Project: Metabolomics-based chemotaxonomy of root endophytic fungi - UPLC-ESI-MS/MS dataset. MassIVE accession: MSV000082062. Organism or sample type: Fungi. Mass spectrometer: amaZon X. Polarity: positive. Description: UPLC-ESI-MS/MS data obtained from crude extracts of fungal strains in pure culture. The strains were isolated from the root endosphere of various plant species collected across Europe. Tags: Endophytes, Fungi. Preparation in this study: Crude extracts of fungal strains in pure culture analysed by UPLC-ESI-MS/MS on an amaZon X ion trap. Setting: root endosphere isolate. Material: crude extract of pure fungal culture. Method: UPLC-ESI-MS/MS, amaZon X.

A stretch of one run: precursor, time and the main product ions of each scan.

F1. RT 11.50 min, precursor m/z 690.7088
```
217.9550 / 4;
232.0099 / 18;
249.9551 / 5;
335.9880 / 36;
337.0288 / 13;
350.0090 / 86;
351.0100 / 15;
353.9691 / 7;
367.9425 / 10;
463.0609 / 32;
464.1658 / 8;
476.8262 / 5;
477.1252 / 17;
563.2019 / 100;
564.1456 / 28;
577.2095 / 66;
578.2151 / 23
```

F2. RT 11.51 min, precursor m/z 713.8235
```
210.0225 / 14;
228.0274 / 4;
668.3293 / 100;
669.3215 / 34;
670.2338 / 6
```

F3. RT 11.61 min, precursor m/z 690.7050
```
217.9787 / 5;
218.9417 / 7;
232.0154 / 20;
235.9746 / 6;
335.9845 / 41;
336.9662 / 13;
349.9814 / 83;
350.9597 / 12;
352.0552 / 4;
353.9846 / 8;
363.9991 / 6;
368.0052 / 7;
463.1192 / 39;
477.1271 / 5;
563.2032 / 100;
564.1931 / 26;
577.2145 / 79;
578.1176 / 8
```

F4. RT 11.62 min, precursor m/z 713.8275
```
210.0135 / 17;
228.0482 / 5;
541.0984 / 6;
640.3553 / 6;
668.3376 / 100;
669.3243 / 34;
670.3016 / 5
```

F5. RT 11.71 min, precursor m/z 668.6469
```
196.0610 / 18;
200.0129 / 5;
210.0606 / 100;
211.0883 / 15;
214.0033 / 26;
224.0406 / 11;
228.0254 / 43;
229.0453 / 4;
337.0320 / 4;
441.0209 / 13;
455.0703 / 12;
541.1770 / 37;
542.1038 / 10;
555.2464 / 16;
556.1721 / 6;
640.3353 / 20;
641.2980 / 5
```

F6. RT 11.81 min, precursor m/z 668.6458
```
195.9844 / 28;
200.0284 / 7;
210.0327 / 100;
211.0066 / 10;
213.9987 / 13;
224.0538 / 6;
227.9894 / 32;
328.0384 / 4;
426.9184 / 5;
441.0629 / 22;
442.0731 / 7;
455.0573 / 9;
541.1873 / 33;
542.1412 / 9;
555.2406 / 16;
640.3143 / 11;
641.3004 / 6
```

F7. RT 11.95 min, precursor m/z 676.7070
```
335.9844 / 55;
337.0182 / 12;
350.0340 / 32;
362.0444 / 19;
448.0919 / 60;
449.0694 / 32;
463.0919 / 22;
476.1135 / 68;
477.1727 / 23;
544.1541 / 19;
549.1982 / 36;
562.2534 / 100;
563.1881 / 87;
564.1523 / 16;
577.2822 / 12;
590.2128 / 76;
591.2201 / 16;
668.2999 / 13
```

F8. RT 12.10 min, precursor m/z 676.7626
```
218.0617 / 9;
232.0402 / 10;
335.9482 / 67;
349.9714 / 36;
353.9512 / 9;
448.0695 / 9;
449.0855 / 23;
463.0727 / 24;
464.1386 / 8;
476.0174 / 11;
549.1461 / 37;
562.2216 / 19;
563.1630 / 100;
564.1433 / 32;
593.1376 / 8;
657.4207 / 7;
668.3652 / 16;
669.3832 / 9
```

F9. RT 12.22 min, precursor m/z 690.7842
```
317.0448 / 5;
349.9972 / 6;
363.0280 / 13;
365.0640 / 6;
368.0032 / 8;
462.0897 / 71;
463.0883 / 20;
464.1850 / 7;
477.0998 / 15;
545.1479 / 5;
558.2291 / 7;
563.2144 / 10;
576.2278 / 100;
577.2482 / 29;
578.1799 / 6;
591.2385 / 23;
592.2029 / 10;
662.2825 / 6
```

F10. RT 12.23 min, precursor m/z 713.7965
```
224.0851 / 5;
445.0712 / 55;
446.0685 / 20;
668.2590 / 100;
669.2351 / 25
```

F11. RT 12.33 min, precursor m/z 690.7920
```
246.0325 / 4;
363.0286 / 10;
444.1029 / 5;
462.1021 / 67;
463.0960 / 21;
464.1314 / 7;
477.1592 / 20;
478.1525 / 6;
545.2006 / 6;
563.1982 / 5;
576.2319 / 100;
577.2563 / 32;
578.2138 / 5;
591.2042 / 16;
592.3167 / 6
```

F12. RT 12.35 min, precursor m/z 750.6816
```
445.0864 / 56;
446.0512 / 14;
667.5588 / 7;
668.2712 / 100;
669.2304 / 20
```

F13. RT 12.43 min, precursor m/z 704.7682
```
232.0305 / 13;
350.0405 / 85;
351.0392 / 18;
364.0080 / 16;
365.0611 / 5;
368.0270 / 10;
477.1279 / 29;
478.0651 / 5;
577.2392 / 100;
578.2201 / 26;
579.1858 / 5;
591.2393 / 19
```

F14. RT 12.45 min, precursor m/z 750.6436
```
445.1128 / 63;
446.0896 / 15;
668.3107 / 100;
669.2200 / 22
```

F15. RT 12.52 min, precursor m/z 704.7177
```
232.0001 / 10;
250.0822 / 4;
335.9746 / 5;
350.0182 / 73;
351.0564 / 13;
364.0377 / 34;
365.0261 / 7;
368.0082 / 8;
477.1125 / 29;
491.1290 / 7;
577.2361 / 100;
578.2129 / 22;
591.2214 / 27;
592.2382 / 8
```

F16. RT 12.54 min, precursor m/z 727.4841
```
210.0725 / 14;
224.0773 / 5;
228.0410 / 5;
435.1316 / 12;
436.1557 / 4;
453.1103 / 7;
455.1087 / 5;
555.1794 / 5;
682.3636 / 100;
683.2914 / 33
```

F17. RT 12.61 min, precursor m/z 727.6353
```
210.0405 / 17;
227.9954 / 5;
435.1161 / 6;
455.0932 / 4;
555.1807 / 4;
682.3561 / 100;
683.3329 / 32
```

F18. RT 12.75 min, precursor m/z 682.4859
```
209.9993 / 52;
210.9976 / 8;
223.9930 / 11;
228.0185 / 26;
295.0487 / 5;
328.0805 / 7;
360.0752 / 12;
391.7719 / 6;
425.0671 / 5;
444.8470 / 5;
455.0849 / 8;
459.0451 / 100;
459.9879 / 19;
470.0580 / 6;
555.1529 / 14;
600.3605 / 6;
654.2395 / 6;
663.3251 / 10
```

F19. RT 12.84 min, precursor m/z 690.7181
```
231.9875 / 14;
281.8987 / 20;
335.9294 / 15;
350.0027 / 55;
351.0341 / 18;
363.0126 / 12;
377.0251 / 13;
417.0815 / 52;
435.0943 / 19;
462.1169 / 69;
463.0751 / 49;
477.1128 / 30;
563.1514 / 48;
576.2411 / 100;
577.2449 / 93;
591.2805 / 13;
662.4041 / 13;
671.4446 / 29
```

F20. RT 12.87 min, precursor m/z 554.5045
```
175.1770 / 6;
263.9903 / 5;
270.0965 / 68;
271.0409 / 7;
272.2617 / 6;
283.2172 / 62;
284.0765 / 7;
298.1133 / 62;
299.1169 / 18;
311.1721 / 100;
312.1835 / 17;
326.9438 / 9;
337.9593 / 5;
356.1169 / 6;
482.0533 / 5;
507.0999 / 12;
536.5015 / 7;
537.2137 / 12
```

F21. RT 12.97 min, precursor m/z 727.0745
```
209.9865 / 17;
423.0595 / 9;
435.1000 / 100;
436.1367 / 36;
453.1119 / 65;
454.0560 / 29;
469.9524 / 12;
682.2957 / 79;
683.3271 / 41;
695.2853 / 14;
696.3241 / 14;
705.7224 / 10;
706.2083 / 15;
706.8410 / 10;
707.0952 / 9;
708.3530 / 17;
709.4011 / 11;
710.3688 / 12
```

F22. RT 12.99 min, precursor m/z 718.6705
```
231.9409 / 5;
246.0086 / 4;
349.9889 / 13;
351.0196 / 9;
364.0161 / 72;
365.0358 / 9;
378.0576 / 8;
477.0881 / 12;
491.1097 / 17;
492.1053 / 6;
577.4048 / 13;
578.5245 / 6;
591.2266 / 100;
592.2288 / 29;
593.2922 / 10;
605.1837 / 11;
699.3686 / 5
```

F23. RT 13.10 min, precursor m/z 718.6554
```
231.9429 / 5;
246.0021 / 8;
349.9527 / 38;
351.0179 / 9;
364.0125 / 83;
365.0204 / 16;
378.0279 / 18;
382.0811 / 7;
477.1223 / 13;
491.1273 / 16;
577.4308 / 25;
578.4032 / 10;
591.2226 / 100;
592.1986 / 27;
605.2218 / 19;
606.2838 / 7;
640.3145 / 13;
699.3622 / 6
```

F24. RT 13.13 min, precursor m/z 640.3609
```
202.8967 / 6;
228.1469 / 5;
283.1511 / 100;
284.1695 / 29;
322.8969 / 6;
336.9911 / 6;
383.9781 / 9;
384.9506 / 5;
464.9288 / 5;
549.0532 / 6;
550.3669 / 6;
583.0842 / 9;
595.1951 / 5;
598.4194 / 12;
602.4379 / 6;
621.3148 / 10;
622.2966 / 13;
638.4045 / 6
```

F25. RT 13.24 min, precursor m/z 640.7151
```
255.0772 / 16;
283.0261 / 100;
284.1559 / 19;
358.8046 / 15;
456.0218 / 13;
497.0606 / 24;
524.6155 / 19;
536.9285 / 18;
539.2772 / 20;
554.1464 / 11;
556.9274 / 21;
559.1588 / 15;
581.3036 / 15;
613.3424 / 38;
622.3611 / 14;
623.1293 / 12;
623.3336 / 21;
625.2410 / 16
```

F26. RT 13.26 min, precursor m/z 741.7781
```
210.0459 / 15;
224.0051 / 10;
227.9914 / 5;
242.0258 / 5;
463.0655 / 6;
528.3030 / 4;
569.1448 / 11;
593.0844 / 4;
600.3173 / 4;
657.2563 / 6;
659.2662 / 5;
690.4239 / 13;
696.3716 / 100;
697.4472 / 50;
698.4269 / 7;
706.2734 / 5;
719.8825 / 4;
725.3182 / 8
```

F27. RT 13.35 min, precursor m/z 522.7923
```
270.2360 / 80;
271.2395 / 10;
298.1854 / 100;
299.1932 / 20;
505.1465 / 5
```

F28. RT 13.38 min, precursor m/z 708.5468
```
278.9206 / 17;
446.8720 / 25;
453.9781 / 20;
479.0222 / 17;
587.3241 / 19;
607.3170 / 16;
635.1721 / 18;
662.6144 / 15;
663.2760 / 61;
664.3415 / 100;
664.8538 / 50;
665.4067 / 25;
689.3116 / 19;
690.4216 / 20;
691.2377 / 27;
693.2043 / 41;
694.2033 / 38;
706.5269 / 32
```

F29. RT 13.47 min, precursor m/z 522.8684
```
238.8031 / 6;
240.9607 / 5;
270.2501 / 85;
271.2185 / 25;
282.9875 / 6;
298.2600 / 100;
299.2050 / 17;
339.1154 / 14;
349.8975 / 7;
404.6782 / 11;
407.3991 / 7;
425.1155 / 12;
435.2410 / 5;
440.9352 / 23;
477.1415 / 9;
479.0544 / 6;
506.2721 / 7;
507.1047 / 6
```

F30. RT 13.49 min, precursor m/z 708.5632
```
310.0844 / 20;
453.8988 / 21;
533.1471 / 16;
563.1470 / 15;
607.3197 / 22;
608.2471 / 18;
632.3727 / 19;
635.2527 / 31;
655.3201 / 24;
661.5222 / 15;
663.2967 / 100;
664.3430 / 59;
684.6807 / 15;
689.2584 / 21;
691.4377 / 14;
693.2618 / 86;
694.2908 / 25;
700.4283 / 23
```

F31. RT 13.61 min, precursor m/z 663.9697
```
269.1389 / 7;
277.0236 / 7;
335.9255 / 38;
336.1087 / 8;
336.9667 / 22;
337.8969 / 10;
404.8968 / 6;
418.1164 / 9;
448.9678 / 18;
533.3878 / 7;
549.1863 / 100;
550.1827 / 21;
551.0356 / 7;
551.3132 / 7;
581.0693 / 7;
581.3354 / 8;
618.1913 / 7;
662.3390 / 52
```

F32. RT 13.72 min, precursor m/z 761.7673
```
461.0845 / 5;
727.3896 / 30;
728.4250 / 19;
729.3928 / 5;
743.4242 / 100;
744.3707 / 41;
745.4327 / 11
```

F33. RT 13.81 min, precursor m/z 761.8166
```
267.1468 / 5;
318.7731 / 7;
375.0843 / 4;
481.0583 / 5;
524.9592 / 4;
545.3033 / 5;
596.0543 / 9;
682.3034 / 7;
683.2408 / 5;
703.2427 / 5;
717.3030 / 7;
727.3253 / 34;
728.4481 / 13;
742.5532 / 5;
743.3819 / 100;
744.4042 / 24;
745.2981 / 10
```

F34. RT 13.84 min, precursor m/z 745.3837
```
403.1157 / 24;
407.9592 / 36;
437.0533 / 18;
509.1473 / 18;
513.2405 / 23;
550.5775 / 21;
567.1155 / 20;
612.2722 / 19;
621.3133 / 17;
676.5580 / 20;
684.3657 / 21;
689.5530 / 22;
701.5534 / 32;
707.5855 / 17;
717.1482 / 16;
727.4030 / 100;
728.4166 / 45;
743.5135 / 28
```

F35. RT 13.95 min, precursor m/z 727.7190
```
347.0332 / 31;
348.0466 / 8;
403.0460 / 27;
404.0563 / 6;
671.4673 / 6;
672.4059 / 4;
699.3939 / 100;
700.4434 / 47;
701.3809 / 10
```

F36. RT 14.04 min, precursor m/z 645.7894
```
255.2407 / 59;
288.8655 / 55;
301.0228 / 62;
368.9906 / 35;
373.0219 / 100;
422.9058 / 62;
449.2717 / 44;
459.9281 / 46;
488.2090 / 34;
489.1472 / 42;
527.2408 / 64;
535.3335 / 34;
557.2410 / 36;
565.2173 / 90;
573.4276 / 44;
599.0880 / 72;
611.5231 / 48;
627.9908 / 85
```

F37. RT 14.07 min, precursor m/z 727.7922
```
273.9908 / 23;
278.7214 / 31;
319.1287 / 26;
347.0635 / 100;
347.9241 / 30;
354.8033 / 22;
403.0516 / 39;
419.8666 / 33;
471.1180 / 33;
534.9037 / 22;
637.4460 / 54;
699.2679 / 62;
699.5571 / 31;
700.1172 / 22;
700.5054 / 84;
701.3555 / 44;
709.2617 / 40;
711.4395 / 41
```

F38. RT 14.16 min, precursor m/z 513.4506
```
216.8032 / 17;
327.0033 / 33;
327.9237 / 6;
361.2094 / 31;
373.0829 / 10;
392.1458 / 9;
394.9282 / 90;
396.1468 / 32;
416.1153 / 15;
422.2095 / 21;
430.1783 / 45;
435.1156 / 14;
495.0378 / 100;
495.8971 / 25
```

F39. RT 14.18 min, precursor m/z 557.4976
```
221.8344 / 26;
299.9583 / 21;
341.0845 / 24;
363.1057 / 15;
387.2094 / 49;
401.1769 / 14;
411.0216 / 26;
415.1779 / 18;
473.3041 / 19;
474.9632 / 24;
476.3116 / 34;
493.1159 / 43;
520.1582 / 100;
531.2406 / 21;
539.1495 / 17;
539.8656 / 47;
540.3992 / 30;
541.1157 / 16
```

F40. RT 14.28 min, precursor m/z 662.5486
```
195.9089 / 11;
217.9001 / 12;
335.9688 / 74;
336.9736 / 8;
405.0448 / 10;
449.0269 / 13;
489.2549 / 17;
503.2095 / 10;
524.1467 / 8;
543.2889 / 8;
549.1611 / 100;
550.1446 / 14;
552.3981 / 8;
578.4905 / 9;
581.3274 / 9;
643.3967 / 12;
645.2885 / 16;
647.2687 / 10
```

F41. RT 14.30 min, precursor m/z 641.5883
```
196.0842 / 43;
226.9905 / 28;
284.0843 / 28;
285.1165 / 29;
294.2193 / 33;
297.2401 / 28;
308.9906 / 34;
313.9594 / 34;
344.9930 / 73;
400.0845 / 29;
401.1468 / 48;
431.1160 / 51;
453.8656 / 37;
471.9940 / 39;
478.1780 / 41;
579.1469 / 33;
623.3535 / 100;
624.2723 / 33
```

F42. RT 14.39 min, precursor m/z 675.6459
```
335.9696 / 100;
336.9650 / 22;
349.9384 / 52;
388.8300 / 37;
389.0291 / 55;
418.8629 / 39;
449.0142 / 26;
463.1378 / 22;
541.1382 / 42;
542.2769 / 26;
549.1327 / 57;
555.3284 / 21;
563.1136 / 97;
563.3567 / 22;
564.2379 / 31;
593.1156 / 21;
657.2578 / 21;
658.3707 / 20
```

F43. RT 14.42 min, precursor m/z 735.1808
```
328.8654 / 6;
372.9597 / 6;
394.8655 / 5;
451.0529 / 6;
502.1746 / 9;
515.1469 / 4;
519.2120 / 8;
576.1468 / 6;
577.3030 / 6;
626.2080 / 6;
654.2603 / 100;
655.0545 / 6;
655.2888 / 6;
675.3217 / 7;
684.6657 / 4;
702.4386 / 6;
716.4908 / 12;
733.4735 / 10
```

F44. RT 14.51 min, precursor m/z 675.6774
```
231.9901 / 19;
335.9547 / 85;
349.9548 / 34;
351.0538 / 18;
386.7723 / 19;
392.0843 / 20;
416.1782 / 20;
446.9927 / 32;
463.0726 / 26;
506.0533 / 22;
521.0225 / 15;
535.2726 / 20;
549.1207 / 23;
561.4905 / 22;
563.1653 / 100;
564.1207 / 42;
587.2434 / 28;
616.4142 / 18
```

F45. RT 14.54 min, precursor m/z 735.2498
```
416.0216 / 5;
434.9280 / 7;
444.8407 / 12;
453.9910 / 9;
454.9905 / 6;
567.0225 / 10;
572.2336 / 6;
598.3035 / 6;
654.2331 / 100;
655.3994 / 6;
667.5854 / 8;
678.9636 / 7;
683.1788 / 5;
688.4280 / 5;
689.4916 / 6;
693.3969 / 7;
723.4840 / 6;
733.4872 / 12
```

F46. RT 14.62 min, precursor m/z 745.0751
```
607.3877 / 12;
608.0529 / 5;
661.2654 / 6;
663.3370 / 100;
664.3312 / 75;
665.2233 / 9;
665.4574 / 8;
666.3008 / 4;
675.2563 / 7;
721.7093 / 6
```

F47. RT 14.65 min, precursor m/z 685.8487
```
196.0247 / 25;
213.9082 / 11;
392.1782 / 14;
401.6791 / 12;
444.7758 / 19;
445.0191 / 33;
526.1299 / 13;
600.2731 / 9;
602.2409 / 17;
617.0529 / 15;
629.2095 / 10;
640.2502 / 100;
641.2609 / 39;
642.4282 / 10;
651.2806 / 9;
667.0853 / 13;
668.3441 / 30;
669.2737 / 10
```

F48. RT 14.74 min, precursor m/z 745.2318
```
607.2944 / 10;
608.2124 / 12;
661.2095 / 4;
663.3909 / 100;
664.3877 / 63;
665.3647 / 11
```

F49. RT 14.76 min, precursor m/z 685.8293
```
195.9295 / 15;
282.0221 / 13;
428.2094 / 26;
455.2427 / 27;
457.1469 / 15;
466.2097 / 14;
484.1668 / 22;
513.2412 / 13;
521.3370 / 18;
569.3345 / 14;
575.2678 / 29;
603.1470 / 14;
640.3159 / 100;
641.3564 / 27;
642.3209 / 19;
667.2356 / 13;
668.2408 / 28;
668.5275 / 24
```

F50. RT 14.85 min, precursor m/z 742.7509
```
606.9321 / 4;
607.2893 / 5;
608.1486 / 5;
608.3577 / 6;
663.3363 / 100;
664.3348 / 35;
665.4224 / 10;
740.6967 / 16
```

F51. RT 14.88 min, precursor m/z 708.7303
```
357.1156 / 6;
429.0232 / 5;
551.2742 / 4;
607.3275 / 47;
608.3047 / 13;
609.4026 / 7;
641.4020 / 8;
645.5200 / 4;
662.8858 / 5;
663.3705 / 100;
664.4001 / 34;
665.3550 / 8
```

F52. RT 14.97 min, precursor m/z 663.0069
```
335.7068 / 7;
335.9335 / 48;
353.9700 / 10;
448.9957 / 22;
450.3082 / 7;
458.9352 / 8;
495.1026 / 12;
496.1129 / 8;
501.2417 / 7;
505.1262 / 7;
549.1278 / 100;
551.1583 / 37;
552.2838 / 7;
602.4301 / 8;
607.3322 / 25;
608.2235 / 9;
645.3817 / 8;
661.3297 / 13
```

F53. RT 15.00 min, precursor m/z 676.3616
```
196.0219 / 13;
335.9404 / 63;
336.9229 / 18;
350.0404 / 34;
351.0831 / 24;
399.1159 / 13;
409.1162 / 24;
482.1152 / 13;
519.2120 / 17;
533.1635 / 18;
549.2751 / 42;
550.1830 / 22;
562.1820 / 14;
563.1394 / 100;
576.2701 / 16;
595.1804 / 35;
613.4307 / 13;
634.4283 / 12
```

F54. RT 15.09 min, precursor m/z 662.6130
```
217.9715 / 21;
248.8772 / 14;
335.9718 / 100;
336.9576 / 31;
353.9649 / 17;
449.1490 / 46;
495.0958 / 23;
496.1495 / 31;
547.2644 / 20;
549.1562 / 96;
550.1877 / 12;
551.1374 / 63;
552.1520 / 16;
563.1329 / 14;
579.3311 / 25;
603.4166 / 12;
604.5848 / 12;
607.3198 / 55
```

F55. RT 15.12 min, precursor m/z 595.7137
```
220.9592 / 64;
278.0529 / 32;
341.3552 / 82;
350.0859 / 83;
352.9284 / 25;
395.1778 / 25;
425.0838 / 41;
432.1783 / 100;
433.0218 / 33;
440.9904 / 51;
464.0220 / 42;
509.3341 / 69;
513.1215 / 56;
514.1470 / 43;
538.2716 / 43;
548.1157 / 100;
576.9612 / 47;
577.3308 / 65
```

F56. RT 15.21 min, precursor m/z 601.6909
```
277.0529 / 19;
283.0534 / 10;
317.2101 / 13;
348.9962 / 100;
373.9912 / 34;
378.0528 / 11;
387.0244 / 9;
415.1107 / 20;
418.7717 / 19;
425.0218 / 15;
471.0529 / 15;
474.9640 / 20;
495.2403 / 12;
521.1465 / 22;
532.0530 / 11;
541.4592 / 7;
543.2717 / 16;
582.5524 / 9
```

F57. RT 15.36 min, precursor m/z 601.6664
```
269.0220 / 32;
286.8656 / 39;
294.0529 / 22;
300.8655 / 15;
313.9903 / 20;
349.0251 / 76;
400.9905 / 51;
414.6782 / 56;
429.8969 / 28;
448.9898 / 17;
460.3031 / 53;
519.2095 / 34;
545.2751 / 61;
565.4908 / 26;
567.1781 / 18;
582.4634 / 29;
583.2208 / 100;
584.3654 / 25
```

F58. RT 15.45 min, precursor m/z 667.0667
```
305.6861 / 80;
317.9595 / 33;
350.9905 / 34;
378.8976 / 45;
391.0811 / 44;
402.3677 / 54;
418.9697 / 56;
421.9594 / 36;
429.0821 / 37;
438.0846 / 44;
466.0257 / 52;
505.1382 / 47;
524.1785 / 46;
574.1468 / 39;
604.3030 / 54;
622.2557 / 52;
647.2491 / 33;
665.2527 / 100
```

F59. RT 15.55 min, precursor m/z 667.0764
```
292.9907 / 46;
300.8356 / 40;
313.0706 / 76;
331.0232 / 39;
351.0536 / 100;
379.9906 / 37;
418.8853 / 45;
438.0218 / 38;
453.1211 / 39;
495.6805 / 29;
516.7405 / 28;
522.2407 / 27;
534.0534 / 33;
553.3030 / 79;
582.6467 / 27;
586.5042 / 25;
650.5227 / 69;
665.2798 / 69
```

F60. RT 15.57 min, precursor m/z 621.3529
```
291.0544 / 19;
347.0219 / 45;
446.9448 / 25;
458.2275 / 76;
464.1784 / 25;
464.9908 / 17;
481.1381 / 42;
533.4069 / 18;
539.1784 / 19;
587.0538 / 19;
599.1475 / 22;
602.5867 / 26;
602.9998 / 24;
603.1926 / 27;
603.4010 / 29;
604.2618 / 26;
604.4951 / 44;
619.5188 / 100
```
